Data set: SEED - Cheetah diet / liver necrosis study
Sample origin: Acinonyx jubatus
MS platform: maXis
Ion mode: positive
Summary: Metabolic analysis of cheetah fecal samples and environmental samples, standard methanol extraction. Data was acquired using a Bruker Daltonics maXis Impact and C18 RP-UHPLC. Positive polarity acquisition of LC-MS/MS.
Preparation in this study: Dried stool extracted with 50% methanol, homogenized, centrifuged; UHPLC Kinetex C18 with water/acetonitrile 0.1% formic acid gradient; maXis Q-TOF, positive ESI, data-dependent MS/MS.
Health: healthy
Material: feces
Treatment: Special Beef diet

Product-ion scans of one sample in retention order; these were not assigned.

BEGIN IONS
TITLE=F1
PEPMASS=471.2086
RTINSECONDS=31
116.0689 4
122.0587 4
132.0647 17
133.0683 4
161.0722 3
166.0507 3
171.0758 3
189.0681 6
195.0757 66
196.0795 9
209.0936 4
223.0710 100
224.0739 13
232.1429 5
294.1447 8
322.1398 7
323.1067 5
323.1457 4
END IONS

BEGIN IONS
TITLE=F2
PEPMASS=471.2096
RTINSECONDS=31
120.0845 3
122.0588 9
132.0646 18
133.0733 3
136.0752 6
161.0703 3
166.0492 4
181.1009 4
189.0725 6
195.0760 65
196.0815 8
197.1027 3
223.0708 100
224.0724 7
232.1454 4
294.1444 8
322.1410 8
323.1038 5
END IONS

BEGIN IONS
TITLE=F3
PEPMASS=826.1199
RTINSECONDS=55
146.0613 3
168.0677 3
188.0704 37
189.0741 9
204.0847 3
205.0960 19
206.0990 4
290.0892 2
540.0025 3
622.0295 100
623.0305 14
624.0336 3
END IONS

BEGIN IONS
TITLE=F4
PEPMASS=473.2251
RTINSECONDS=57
116.0682 11
161.0728 5
166.0508 5
173.0547 4
183.1151 3
195.0752 61
196.0775 9
223.0727 100
224.0738 14
232.1448 4
242.0859 4
260.1422 3
294.1438 14
295.1507 4
322.1421 14
323.1405 3
END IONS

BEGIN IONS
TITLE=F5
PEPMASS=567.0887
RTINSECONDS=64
114.0367 8
122.0274 8
160.0428 100
162.0537 21
177.0325 7
190.0500 9
275.0650 6
283.0758 12
293.0582 17
294.0416 12
311.0711 24
312.0703 6
321.0534 7
332.0587 8
349.0849 37
350.0865 6
424.0925 6
470.1057 10
END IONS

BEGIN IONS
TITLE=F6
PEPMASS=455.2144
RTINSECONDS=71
116.0701 15
122.0584 2
161.0708 3
167.0836 2
179.0814 3
195.0760 68
196.0794 8
213.0864 3
223.0710 100
224.0739 13
232.1440 4
294.1456 8
322.1384 6
END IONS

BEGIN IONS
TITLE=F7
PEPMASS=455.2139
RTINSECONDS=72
116.0699 13
122.0597 2
149.0715 3
161.0698 5
166.0488 4
167.0826 2
179.0819 3
195.0760 85
196.0794 8
223.0708 100
224.0750 16
225.0758 2
232.1436 4
294.1444 13
295.1484 3
322.1388 9
END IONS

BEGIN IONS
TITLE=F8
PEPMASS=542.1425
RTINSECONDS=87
113.0345 14
114.0373 20
160.0415 100
161.0428 5
162.0396 6
207.0746 11
310.1087 4
END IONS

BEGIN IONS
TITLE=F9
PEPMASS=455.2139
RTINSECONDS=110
110.0664 4
116.0705 10
117.0774 4
120.0784 8
166.0490 7
166.0834 4
195.0772 57
196.0796 9
223.0713 100
224.0726 17
232.1429 6
294.1428 5
322.1431 6
END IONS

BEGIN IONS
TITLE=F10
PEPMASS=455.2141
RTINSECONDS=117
116.0700 14
133.0746 3
166.0492 3
195.0763 71
196.0785 9
213.0880 3
223.0713 100
224.0744 14
232.1437 3
294.1446 10
322.1382 9
END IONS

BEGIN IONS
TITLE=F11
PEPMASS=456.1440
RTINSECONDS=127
114.0364 14
116.0687 11
160.0423 53
162.0535 11
185.0556 10
187.0525 10
189.0681 12
195.0763 65
217.0586 31
223.0712 100
224.0735 11
235.0720 9
252.0884 16
255.0420 11
294.1451 20
307.0949 10
322.1390 10
349.0860 27
END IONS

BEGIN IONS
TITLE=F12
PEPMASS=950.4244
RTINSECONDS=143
138.0542 5
168.0638 9
186.0760 9
204.0875 18
268.1311 5
274.0902 12
366.1331 7
383.1927 48
384.1967 13
422.1635 6
553.2612 8
568.2402 7
650.3119 26
651.3157 12
665.2891 8
690.3306 6
707.3428 7
950.4273 100
END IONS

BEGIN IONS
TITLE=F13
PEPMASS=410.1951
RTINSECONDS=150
86.0974 6
91.0560 6
110.0717 8
119.0499 8
120.0815 12
130.0505 6
132.0632 18
132.1001 7
136.0748 100
137.0772 5
160.0428 6
166.0841 6
183.1153 10
201.1244 5
203.0511 6
247.1276 10
251.1049 11
279.0994 6
END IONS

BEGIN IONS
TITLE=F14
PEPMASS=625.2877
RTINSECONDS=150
393.9713 4
413.9752 2
415.9729 2
455.9879 3
475.9948 3
477.9888 5
540.0068 13
541.0090 2
558.0180 4
622.0294 100
623.0328 28
END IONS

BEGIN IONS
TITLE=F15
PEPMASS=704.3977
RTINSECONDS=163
126.0561 5
273.1619 6
345.1927 26
346.1969 7
373.1877 72
374.1889 22
444.2605 78
445.2663 21
472.2563 100
473.2581 23
474.2655 5
490.2630 10
491.2727 4
543.3300 9
544.3329 4
571.3239 41
572.3284 18
589.3314 12
END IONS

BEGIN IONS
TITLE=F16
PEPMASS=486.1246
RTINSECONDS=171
86.0961 4
107.0481 6
114.0370 27
134.0580 4
136.0772 6
160.0423 100
161.0452 8
162.0513 7
187.0607 4
187.1093 5
189.0658 5
217.0603 12
255.0449 9
303.0732 4
321.0882 5
332.0571 6
349.0857 45
350.0887 11
END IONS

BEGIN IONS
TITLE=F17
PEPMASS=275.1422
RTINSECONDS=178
86.0981 8
97.0302 7
100.0377 9
102.0921 12
103.0534 21
110.0701 9
120.0801 50
128.0524 100
146.0652 9
165.0171 7
174.0250 15
174.0568 47
201.1010 12
219.1497 8
229.0969 14
229.1376 10
255.0682 8
257.0949 11
END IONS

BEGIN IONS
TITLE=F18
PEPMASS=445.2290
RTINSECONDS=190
70.0667 11
86.0955 11
120.0811 5
129.1009 5
160.0429 6
184.0903 54
185.0977 39
187.1427 8
188.1062 12
201.1156 12
202.1226 13
216.1381 100
217.1413 22
242.1495 7
271.0628 6
342.1626 10
401.2356 23
402.2410 8
END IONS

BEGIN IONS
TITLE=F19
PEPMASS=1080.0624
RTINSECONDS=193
86.0949 5
145.0600 4
156.0448 4
159.0901 6
170.0790 4
179.0309 4
187.1078 100
188.1086 21
189.0857 5
204.0838 5
286.1706 4
366.1367 6
1003.3579 4
1018.0466 4
1080.0609 11
END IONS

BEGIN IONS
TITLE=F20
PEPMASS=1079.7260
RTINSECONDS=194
86.0947 5
145.0600 3
155.0335 4
159.0921 9
173.0934 3
187.1079 100
188.0939 4
195.0854 3
204.0873 10
230.1131 5
274.0995 3
286.1771 6
367.1400 3
650.2473 3
971.4789 3
987.6819 3
1009.0154 3
1079.7311 10
END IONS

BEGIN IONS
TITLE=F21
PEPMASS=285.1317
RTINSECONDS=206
141.0703 4
152.9872 3
157.1029 3
167.0359 7
168.0566 5
169.0628 6
197.0583 17
214.0604 7
225.0536 20
226.0577 4
229.0873 19
242.0590 32
243.0596 4
253.0470 8
254.0555 5
257.0832 7
270.0518 100
271.0574 18
END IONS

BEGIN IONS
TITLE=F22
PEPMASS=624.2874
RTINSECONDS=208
393.9708 2
455.9868 2
475.9948 2
477.9892 5
540.0061 12
558.0180 4
622.0294 100
END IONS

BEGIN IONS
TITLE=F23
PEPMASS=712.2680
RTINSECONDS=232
148.0013 1
409.2364 4
498.2261 1
516.2429 1
532.2104 2
534.2480 8
535.2502 2
536.2393 1
550.2151 49
551.2188 14
552.2204 5
553.2161 2
554.2101 2
554.2501 2
568.2209 7
569.2299 2
570.2200 1
712.2672 100
END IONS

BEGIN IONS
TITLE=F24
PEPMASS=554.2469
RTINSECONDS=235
148.0034 13
199.1813 3
227.1743 6
229.1516 4
411.2512 8
427.2464 5
429.2589 6
498.2021 6
500.2213 12
516.2089 10
517.2197 4
518.2330 12
534.2205 25
535.2267 7
536.2343 17
537.2463 5
552.2311 39
554.2449 100
END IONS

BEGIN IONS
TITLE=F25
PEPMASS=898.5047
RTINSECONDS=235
120.0811 8
213.1237 100
214.1269 13
226.1188 31
330.1844 17
339.2033 7
348.1898 21
433.2851 8
434.2859 6
438.2355 52
439.2377 13
461.2766 13
573.3059 6
574.2974 5
658.3890 9
686.3867 41
687.3949 17
898.5057 74
END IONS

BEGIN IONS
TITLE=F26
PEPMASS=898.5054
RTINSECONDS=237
120.0794 6
173.0920 7
213.1235 100
214.1250 18
226.1191 34
227.1263 6
330.1830 15
339.1996 13
348.1920 18
433.2782 8
438.2360 46
439.2435 9
461.2785 9
462.2755 15
658.3918 7
686.3862 46
687.3878 10
898.5070 69
END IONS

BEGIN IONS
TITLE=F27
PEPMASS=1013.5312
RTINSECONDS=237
173.0945 7
189.0869 14
213.1228 100
226.1195 16
230.1077 8
339.2074 8
438.2382 68
439.2373 13
462.2621 15
463.2733 9
542.2524 8
548.3129 9
551.3138 9
576.3019 10
784.4042 8
801.4172 41
802.4199 14
1013.5366 67
END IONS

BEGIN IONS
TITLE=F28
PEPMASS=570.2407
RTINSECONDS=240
126.0221 2
184.0726 4
205.0692 2
333.2237 2
351.2269 2
458.2416 2
469.1575 2
476.2472 5
534.2094 2
550.2168 7
551.2092 2
552.2343 18
553.2328 6
554.2415 2
567.3522 3
568.2255 30
568.3506 2
570.2421 100
END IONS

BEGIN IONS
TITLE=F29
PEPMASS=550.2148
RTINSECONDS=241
148.0037 5
208.0628 2
353.2439 1
409.2344 5
410.2373 2
426.1302 2
427.2520 1
460.2525 2
498.2302 2
514.2020 3
518.2250 2
532.2019 7
533.2111 3
534.1912 2
534.2427 2
535.2551 1
536.2334 4
550.2148 100
END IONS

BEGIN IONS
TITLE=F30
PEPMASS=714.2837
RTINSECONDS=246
204.0883 1
393.2408 1
411.2461 2
478.2534 1
518.2598 1
534.2271 1
536.2671 3
537.2701 2
552.2302 9
553.2353 2
554.2479 1
571.2522 1
573.3139 1
574.3011 1
698.3186 6
699.3224 2
700.3336 1
714.2835 100
END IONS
